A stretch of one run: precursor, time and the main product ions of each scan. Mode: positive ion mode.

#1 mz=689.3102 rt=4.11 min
Peak m/z	Abund
107.0517	851
131.0820	888
153.0909	925
175.0955	888
351.2146	925
368.2155	888
379.2189	925
483.2952	999
510.3244	888
616.3516	962

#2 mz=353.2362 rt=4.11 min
Peak m/z	Abund
119.0480	540
143.1095	513
152.0963	675
212.9194	567
285.1328	567
291.2179	702
292.1992	513
309.0961	675
351.2180	999
351.6915	567

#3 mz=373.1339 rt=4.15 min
Peak m/z	Abund
91.0543	288
153.0178	968
163.0751	361
165.0513	505
181.0122	804
315.0899	433
327.0496	494
343.0807	999
344.0873	402
371.1994	371

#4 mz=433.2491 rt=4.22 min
Peak m/z	Abund
171.1017	82
189.1115	125
227.1275	545
228.1284	103
245.1377	999
246.1423	83
397.2210	254
398.2282	68
415.2324	740
416.2409	77

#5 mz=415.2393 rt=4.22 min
Peak m/z	Abund
98.1054	211
127.0796	230
128.0766	240
171.0984	519
189.1129	259
227.1259	999
228.1273	240
260.1316	221
371.2319	250
376.2940	259

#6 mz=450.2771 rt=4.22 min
Peak m/z	Abund
107.0860	114
125.0989	105
171.0982	170
227.1274	513
228.1341	114
245.1378	999
246.1438	176
397.2211	302
415.2321	671
416.2334	196

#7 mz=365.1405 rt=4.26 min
Peak m/z	Abund
151.0951	67
201.1263	58
209.1187	73
210.1233	70
211.0379	70
247.0724	73
257.1037	64
280.1592	61
323.0856	64
365.1352	999

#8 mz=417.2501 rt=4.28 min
Peak m/z	Abund
107.0847	98
132.9965	110
171.1025	241
189.1077	130
227.1279	281
228.1370	98
261.1125	98
327.1761	114
415.2311	999
417.2444	603

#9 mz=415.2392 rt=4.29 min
Peak m/z	Abund
125.0975	132
153.0898	63
171.1019	125
189.1113	120
227.1286	207
228.1306	59
235.1357	61
397.2216	110
398.2215	53
415.2332	999

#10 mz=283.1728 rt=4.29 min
Peak m/z	Abund
107.0493	999
107.0827	113
108.0518	162
131.0502	89
131.1048	97
133.0652	101
135.1166	89
189.1322	101
194.1975	89
247.1664	89

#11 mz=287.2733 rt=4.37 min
Peak m/z	Abund
95.0827	46
110.9749	42
125.0949	44
135.1165	46
156.0249	46
226.2169	999
227.2193	145
270.2453	186
271.2451	69
278.1629	50

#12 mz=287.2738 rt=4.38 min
Peak m/z	Abund
226.2162	999
227.2211	129
228.2242	42
270.2441	168

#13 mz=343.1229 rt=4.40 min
Peak m/z	Abund
105.0336	35
125.0250	35
133.0650	46
153.0183	133
163.0743	117
181.0126	42
249.1891	40
285.0774	60
313.0707	70
343.1183	999

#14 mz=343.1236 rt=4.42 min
Peak m/z	Abund
105.0334	442
135.0452	293
153.0169	999
163.0758	970
181.0079	500
199.0246	307
242.0553	521
270.0510	449
284.0643	293
313.0705	657

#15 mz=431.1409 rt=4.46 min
Peak m/z	Abund
257.0814	476
287.0607	666
329.0644	920
343.0456	904
357.0595	999
358.0621	412
377.2603	492
385.2321	507
386.0632	460
416.1077	967

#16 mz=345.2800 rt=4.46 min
Peak m/z	Abund
105.0318	130
147.0873	40
151.1049	44
163.0756	230
225.9142	42
226.2158	999
227.2178	159
277.1061	42
300.2664	44
343.1097	75

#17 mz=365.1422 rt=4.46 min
Peak m/z	Abund
111.0461	732
134.1062	732
183.0957	699
190.1159	766
209.1159	633
218.0060	766
247.1352	799
265.1417	832
273.1817	999
281.1151	799

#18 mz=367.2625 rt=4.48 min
Peak m/z	Abund
95.0847	64
144.0530	64
162.1027	64
183.0661	72
217.0765	67
231.1106	69
243.1014	150
267.1527	75
351.2115	67
365.1365	999

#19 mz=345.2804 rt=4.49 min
Peak m/z	Abund
105.0332	40
163.0768	70
226.2167	999
227.2188	161

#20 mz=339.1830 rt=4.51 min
Peak m/z	Abund
127.0460	61
163.1092	63
191.0739	75
197.0506	63
239.2417	69
275.1109	61
295.1773	66
299.1185	63
323.1502	69
337.1056	999

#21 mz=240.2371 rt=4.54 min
Peak m/z	Abund
105.0315	163
123.1149	170
155.0876	170
163.0747	999
164.0800	201
183.1835	201
192.0865	170
198.1096	217
225.0455	170
233.0399	170

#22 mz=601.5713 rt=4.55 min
Peak m/z	Abund
240.2323	679
241.2370	130
301.2842	999
302.2883	301
323.2716	41
355.3924	40

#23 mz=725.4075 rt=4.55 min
Peak m/z	Abund
107.0847	75
240.2340	109
262.2087	246
308.2414	118
323.2660	999
324.2720	218
350.7451	81
362.7651	78
365.2765	221
465.0697	78

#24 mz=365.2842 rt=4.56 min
Peak m/z	Abund
126.0527	196
240.2323	353
241.2415	127
259.0808	127
262.2116	999
263.2181	250
264.2220	152
307.2683	480
321.2901	147
329.1786	201

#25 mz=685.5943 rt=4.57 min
Peak m/z	Abund
175.1008	42
183.1772	56
240.2317	999
241.2350	172
343.2945	738
344.2971	147
345.2995	57
533.4044	43
668.6094	43
685.5851	299

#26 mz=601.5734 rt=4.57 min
Peak m/z	Abund
109.1062	75
169.1022	69
175.0298	69
240.2312	999
241.2370	373
301.2844	993
302.2875	304
361.1990	72
365.1122	78
365.2812	113

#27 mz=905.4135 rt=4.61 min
Peak m/z	Abund
141.0903	74
178.1234	84
231.0682	74
251.1959	81
343.1942	84
389.4815	81
448.2755	77
607.8325	77
671.2917	77
905.4003	999

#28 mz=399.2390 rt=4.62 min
Peak m/z	Abund
163.0736	683
165.0554	946
183.0270	824
211.0231	894
227.1241	876
273.0700	666
301.0717	789
373.0926	824
388.1204	648
399.2393	999

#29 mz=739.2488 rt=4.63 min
Peak m/z	Abund
117.0715	160
335.1794	143
335.2204	965
336.2208	160
337.1029	995
338.1051	219
395.0727	270
425.1172	999
426.1236	228
574.3531	122

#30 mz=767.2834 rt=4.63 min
Peak m/z	Abund
365.1344	999
365.1933	114
366.1348	396
367.1338	133
395.0736	209
425.1196	241
426.1217	165
427.1250	127
568.5738	82
688.0581	92

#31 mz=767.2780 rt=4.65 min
Peak m/z	Abund
336.0532	115
365.1021	574
365.1354	999
366.0992	112
366.1395	261
383.1185	124
395.0723	444
425.1195	977
426.1231	208
427.1306	124

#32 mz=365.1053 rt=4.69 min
Peak m/z	Abund
114.9835	919
159.0793	879
161.1245	879
254.1032	879
276.1604	839
294.1100	999
303.1860	879
312.1130	879
317.2020	879
363.2148	879

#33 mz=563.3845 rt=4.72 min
Peak m/z	Abund
114.0623	62
173.0758	59
194.1227	57
227.1299	57
336.7170	62
368.1852	76
543.3087	73
560.3326	95
561.1577	59
563.3769	999

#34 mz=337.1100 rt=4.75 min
Peak m/z	Abund
171.9894	72
199.0511	60
203.1050	52
287.2250	54
293.2020	60
297.1652	65
317.2055	52
319.1775	52
335.1793	98
337.1052	999

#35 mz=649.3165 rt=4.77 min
Peak m/z	Abund
111.0449	495
143.1215	248
155.0711	999
171.1379	427
198.1208	222
217.1095	316
225.0992	213
335.1791	248
337.1061	307
483.3216	299

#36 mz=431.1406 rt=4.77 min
Peak m/z	Abund
165.0565	161
289.0713	181
325.0517	177
327.0470	177
329.0654	161
345.0592	201
373.0532	157
387.0732	282
403.1014	230
431.1346	999

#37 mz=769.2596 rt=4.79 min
Peak m/z	Abund
335.2187	669
336.2164	113
337.1049	999
337.2063	101
337.2339	121
338.1093	129
338.1924	97
425.0850	210
455.1293	685
456.1326	330

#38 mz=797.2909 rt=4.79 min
Peak m/z	Abund
313.2028	59
365.1349	999
366.1384	309
425.0815	107
426.0875	75
433.1521	71
440.1075	56
455.1333	226
456.1346	61
791.4782	56

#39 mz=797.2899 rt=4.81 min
Peak m/z	Abund
95.0517	70
149.0663	75
173.0967	67
363.2236	91
365.1363	999
365.1956	89
366.1372	370
367.1426	129
425.0844	392
455.1336	551

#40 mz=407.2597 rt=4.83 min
Peak m/z	Abund
121.0388	484
145.0187	172
157.0174	211
164.1494	172
171.1431	180
176.9949	180
280.1229	187
389.2417	999
390.2368	203
390.2735	258

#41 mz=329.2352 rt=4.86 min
Peak m/z	Abund
98.9855	781
123.1127	168
149.0571	547
174.9909	999
176.9891	190
180.1511	168
251.0043	168
252.9961	248
270.2749	241
293.2070	372

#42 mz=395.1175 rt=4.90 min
Peak m/z	Abund
131.1025	196
183.1818	213
222.0225	213
231.0440	222
258.1185	196
260.1797	196
365.0646	307
377.3436	205
380.0874	999
380.2845	213

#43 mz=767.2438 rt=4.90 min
Peak m/z	Abund
365.0627	280
366.0674	198
395.1101	999
396.1119	342
397.1200	46

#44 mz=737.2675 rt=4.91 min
Peak m/z	Abund
121.0390	87
227.1591	106
363.2614	87
365.0625	228
365.1354	999
366.1353	536
395.1129	828
396.1098	125
399.7379	91
482.3080	91

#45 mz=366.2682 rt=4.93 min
Peak m/z	Abund
105.0740	180
153.1157	165
170.0706	150
217.1176	150
302.1763	203
325.1154	180
329.2474	240
348.2502	999
349.3022	158
366.2657	563

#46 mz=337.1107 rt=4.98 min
Peak m/z	Abund
160.0664	403
181.1612	333
188.0737	473
233.2402	351
251.1582	701
259.0233	333
319.1349	403
319.2095	368
335.2180	999

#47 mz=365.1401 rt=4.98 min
Peak m/z	Abund
106.0606	53
124.0542	51
129.0595	51
177.1510	56
262.0978	58
348.2498	261
350.2614	76
355.2014	74
363.1478	56
365.1355	999

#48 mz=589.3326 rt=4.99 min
Peak m/z	Abund
227.1293	431
383.2075	299
384.2072	187
398.2164	260
401.2175	999
402.2162	319
415.2350	591
535.2955	229
553.3042	373
571.3097	758

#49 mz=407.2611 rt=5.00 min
Peak m/z	Abund
108.0559	192
109.0689	211
111.0419	183
121.0394	687
139.0410	220
272.1214	211
327.2300	202
344.2041	192
389.2417	999
405.2241	303

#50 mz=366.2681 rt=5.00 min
Peak m/z	Abund
107.0826	270
170.0783	423
173.1236	294
210.1090	635
223.1289	329
243.0995	611
342.0975	282
348.2529	999
358.7021	294
364.0538	282

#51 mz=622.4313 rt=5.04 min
Peak m/z	Abund
151.0756	814
221.1317	999
245.0703	888
245.1419	814
251.1676	888
265.0511	851
299.1974	888
337.1130	851
483.1555	925
575.7405	888

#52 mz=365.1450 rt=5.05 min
Peak m/z	Abund
133.1043	807
135.1189	807
152.0572	768
163.0635	999
181.0649	807
185.1379	884
193.0992	768
279.0890	807
297.1617	845
363.2105	884

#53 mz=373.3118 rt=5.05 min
Peak m/z	Abund
254.2482	999
255.2513	264

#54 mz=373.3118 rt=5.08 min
Peak m/z	Abund
121.1090	49
254.2473	999
255.2502	267
256.2468	62
258.1184	44
313.2114	64
327.2971	45
341.7003	44
356.2119	73
371.2134	67

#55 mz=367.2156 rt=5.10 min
Peak m/z	Abund
109.0294	60
121.0827	60
125.0593	60
151.0805	57
243.1505	60
247.1349	60
277.1227	60
283.1689	71
304.1110	62
365.1356	999

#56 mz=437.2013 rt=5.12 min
Peak m/z	Abund
121.0396	524
189.1111	188
191.0078	188
216.0757	196
221.0784	196
250.1445	196
251.1612	188
401.2617	196
417.2736	393
435.2824	999

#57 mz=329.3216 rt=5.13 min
Peak m/z	Abund
268.2632	999
269.2657	125
270.2672	54

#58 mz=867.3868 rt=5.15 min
Peak m/z	Abund
268.2662	61
363.2763	43
371.3229	61
415.2054	54
437.1909	102
438.1985	56
453.1685	999
454.1711	317
455.1673	254
455.2834	67

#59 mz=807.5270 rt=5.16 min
Peak m/z	Abund
268.2673	129
269.2624	126
335.3066	366
336.3093	98
390.3111	95
393.3082	999
394.3123	325
395.3163	98
437.1896	139
438.1923	98

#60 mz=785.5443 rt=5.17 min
Peak m/z	Abund
268.2629	999
269.2650	187
371.3263	970
372.3293	208

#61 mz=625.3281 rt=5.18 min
Peak m/z	Abund
111.0859	47
125.0945	65
199.1294	52
236.1151	40
337.1021	43
383.1704	42
437.1859	73
575.3681	45
587.3348	43
625.3209	999

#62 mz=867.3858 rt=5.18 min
Peak m/z	Abund
209.0957	42
437.1922	155
453.1671	999
454.1683	185
455.1690	159
456.1676	51
457.2904	53
575.2584	42

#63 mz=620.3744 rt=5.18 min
Peak m/z	Abund
227.1278	609
228.1322	179
397.2211	235
398.2147	145
415.2317	999
416.2295	263
567.3163	288
585.3286	427
586.3306	312
603.3421	164

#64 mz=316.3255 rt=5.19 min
Peak m/z	Abund
149.0605	268
150.0632	102
176.0254	46
233.1884	42
273.1225	42
274.0499	46
278.2192	42
281.2351	46
299.2076	42
316.3210	999

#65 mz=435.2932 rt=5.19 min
Peak m/z	Abund
108.0893	272
119.0865	999
120.0902	507
121.0397	522
135.0807	621
281.1420	235
282.1393	356
415.2123	257
416.2201	431
417.2738	280

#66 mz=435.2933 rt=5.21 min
Peak m/z	Abund
119.0865	999
121.0392	333
121.0915	365
135.0795	587
147.0680	333
256.1419	349
365.1698	397
404.1983	397
417.2754	507
433.2416	539

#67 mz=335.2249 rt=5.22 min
Peak m/z	Abund
149.0617	512
149.1319	589
154.1679	564
171.0989	538
179.1465	615
261.2231	589
318.9325	538
321.1839	615
321.6580	615
333.2021	999

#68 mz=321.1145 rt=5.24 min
Peak m/z	Abund
93.0696	799
106.0422	919
123.0796	839
177.0875	799
181.1640	959
199.0819	999
264.2136	919
305.1140	919
319.0533	879
319.2353	919

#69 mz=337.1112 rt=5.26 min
Peak m/z	Abund
133.1295	207
195.1434	157
215.0338	165
226.8985	173
236.0145	173
317.2006	157
335.2200	999

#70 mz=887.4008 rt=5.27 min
Peak m/z	Abund
113.0728	37
123.0465	40
155.0732	40
190.7689	46
217.1092	34
283.0653	34
495.0003	36
549.2845	40
883.4311	60
887.3888	999

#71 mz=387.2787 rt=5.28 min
Peak m/z	Abund
107.0867	567
161.0513	594
189.0948	594
193.1958	648
200.1970	648
271.0729	594
293.2104	999
297.8372	648
370.2212	594
385.3777	621

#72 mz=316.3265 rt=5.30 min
Peak m/z	Abund
106.0401	155
119.0850	155
149.0603	999
150.0656	326
167.1482	200
180.9231	207
257.1102	163
263.2384	170
280.2303	163
301.2220	178

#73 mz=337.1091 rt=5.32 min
Peak m/z	Abund
151.0976	226
157.0970	204
169.1953	268
173.1306	215
179.0427	236
335.2172	999

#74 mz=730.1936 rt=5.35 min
Peak m/z	Abund
105.0326	147
149.0622	316
178.9992	141
197.0134	323
371.0828	113
416.0650	874
417.0677	250
434.0747	999
435.0763	348
436.0746	157

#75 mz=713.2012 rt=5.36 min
Peak m/z	Abund
149.0606	188
160.9904	199
197.0138	143
337.0988	139
371.0789	120
399.0747	999
400.0768	165
401.0876	113
417.0916	432
418.0924	244

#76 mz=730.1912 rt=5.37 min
Peak m/z	Abund
105.0333	374
149.0580	462
179.0030	233
199.1688	166
215.0222	240
238.0335	133
370.2481	144
416.0651	925
434.0740	999
435.0792	411

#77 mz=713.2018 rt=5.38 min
Peak m/z	Abund
105.0343	159
149.0601	143
179.0004	321
267.0480	202
372.0886	147
399.0737	999
400.0808	333
401.0699	127
417.0847	472
418.0846	281

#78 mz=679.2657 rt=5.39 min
Peak m/z	Abund
193.0825	60
264.1876	66
337.1054	569
338.1095	105
341.2082	60
365.1335	999
366.1411	280
406.8728	60
522.2549	73
675.3818	73

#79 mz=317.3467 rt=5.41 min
Peak m/z	Abund
105.0329	248
149.0598	999
150.0627	191

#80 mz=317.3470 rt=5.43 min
Peak m/z	Abund
105.0330	295
111.1170	56
135.1196	58
149.0603	999
150.0635	227
151.0597	67
151.1498	58
245.2273	59
263.2362	98
281.2408	100

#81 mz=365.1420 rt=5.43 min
Peak m/z	Abund
179.0376	500
215.1798	434
235.1267	434
291.1979	478
292.1962	500
304.1253	434
323.1694	999
333.6634	521
348.2469	500
363.2087	912

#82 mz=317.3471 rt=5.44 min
Peak m/z	Abund
105.0340	265
125.1304	95
133.1034	109
135.1187	88
149.0602	999
150.0638	233
151.0708	100
245.2229	144
253.2462	84
263.2380	107

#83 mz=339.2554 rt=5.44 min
Peak m/z	Abund
337.1039	999

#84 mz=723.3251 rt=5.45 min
Peak m/z	Abund
169.1012	98
337.1051	999
338.1101	142
339.1130	91
339.2432	93
345.2009	88
405.2253	88
409.2012	88
645.3092	95
646.3079	154

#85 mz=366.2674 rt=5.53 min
Peak m/z	Abund
109.0980	273
147.1140	309
172.9503	273
175.1120	297
243.1012	440
257.0912	261
261.1843	261
341.1404	571
348.2535	368
366.2647	999

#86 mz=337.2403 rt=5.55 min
Peak m/z	Abund
105.0699	734
113.0877	617
114.1090	734
126.1378	617
151.1123	617
176.1548	793
179.0827	734
181.0489	705
259.2442	647
335.2167	999

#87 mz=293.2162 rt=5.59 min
Peak m/z	Abund
109.0980	175
137.0043	175
147.1188	175
151.1117	999
229.1924	248
258.1762	190
275.1981	314
276.2188	219
277.2242	306
291.1993	233

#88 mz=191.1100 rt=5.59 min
Peak m/z	Abund
91.0578	54
105.0745	83
107.0501	132
116.0627	56
131.0502	71
135.0807	262
157.0722	59
166.0423	56
173.0998	105
191.1071	999

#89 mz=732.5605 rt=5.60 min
Peak m/z	Abund
117.0917	749
175.1312	653
233.1754	999
243.1508	576
291.2126	672
389.6820	538
474.0828	557
525.5500	480
715.5153	730
716.5217	692

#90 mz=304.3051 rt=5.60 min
Peak m/z	Abund
183.1308	76
183.1685	91
207.2143	80
212.2442	87
257.1634	53
267.2633	76
304.3008	999

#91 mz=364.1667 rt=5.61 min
Peak m/z	Abund
161.0918	557
163.0749	999
165.0753	511
175.1325	557
219.1083	534
223.1260	650
321.2231	534
323.0751	534
344.2227	766
362.2308	557

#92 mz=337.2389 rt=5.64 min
Peak m/z	Abund
101.0576	175
133.0835	137
169.1515	152
172.8876	198
227.1263	152
229.0781	145
279.9865	160
294.8632	191
319.2274	145
337.2400	999

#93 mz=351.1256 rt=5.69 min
Peak m/z	Abund
147.0786	999
148.0824	542
180.0230	314
203.1333	342
221.1258	400
286.1274	357
289.0607	414
296.2951	357
335.2751	328
349.1422	371

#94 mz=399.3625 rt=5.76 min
Peak m/z	Abund
296.2949	999
297.2975	369

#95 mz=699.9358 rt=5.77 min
Peak m/z	Abund
133.0846	420
227.2025	999
228.2029	257
305.1573	218
337.1061	153
689.4430	164
697.4575	562
697.9547	360
698.3235	158
699.9301	699

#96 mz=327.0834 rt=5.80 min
Peak m/z	Abund
133.0194	72
143.0835	63
168.0555	121
223.2121	72
233.0431	69
255.1376	63
267.2780	75
285.2752	127
289.2401	63
327.0786	999

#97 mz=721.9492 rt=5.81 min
Peak m/z	Abund
95.0489	106
227.2008	999
228.2056	225
393.1945	106
437.2330	106
680.3842	111
710.9505	246
719.4687	500
719.9755	270
721.9403	594

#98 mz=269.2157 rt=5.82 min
Peak m/z	Abund
98.9857	95
142.1327	114
179.1067	68
183.1357	182
207.1713	76
215.1806	71
223.2058	999
224.2085	106
225.2216	76
234.1939	98

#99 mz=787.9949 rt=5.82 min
Peak m/z	Abund
133.0860	275
143.0668	119
153.0886	161
227.2004	999
228.2046	207
473.2347	144
481.2609	127
609.3190	119
785.4963	330
786.0039	402

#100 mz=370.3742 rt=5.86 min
Peak m/z	Abund
149.1368	71
191.0878	68
245.1764	68
260.8955	68
282.0496	71
297.1071	78
302.0692	68
306.7068	71
368.4237	78
370.3688	999

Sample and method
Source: Homo sapiens
Mass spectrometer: maXis
Preparation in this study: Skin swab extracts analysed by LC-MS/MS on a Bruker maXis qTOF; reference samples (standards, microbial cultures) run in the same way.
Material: skin swab
Study: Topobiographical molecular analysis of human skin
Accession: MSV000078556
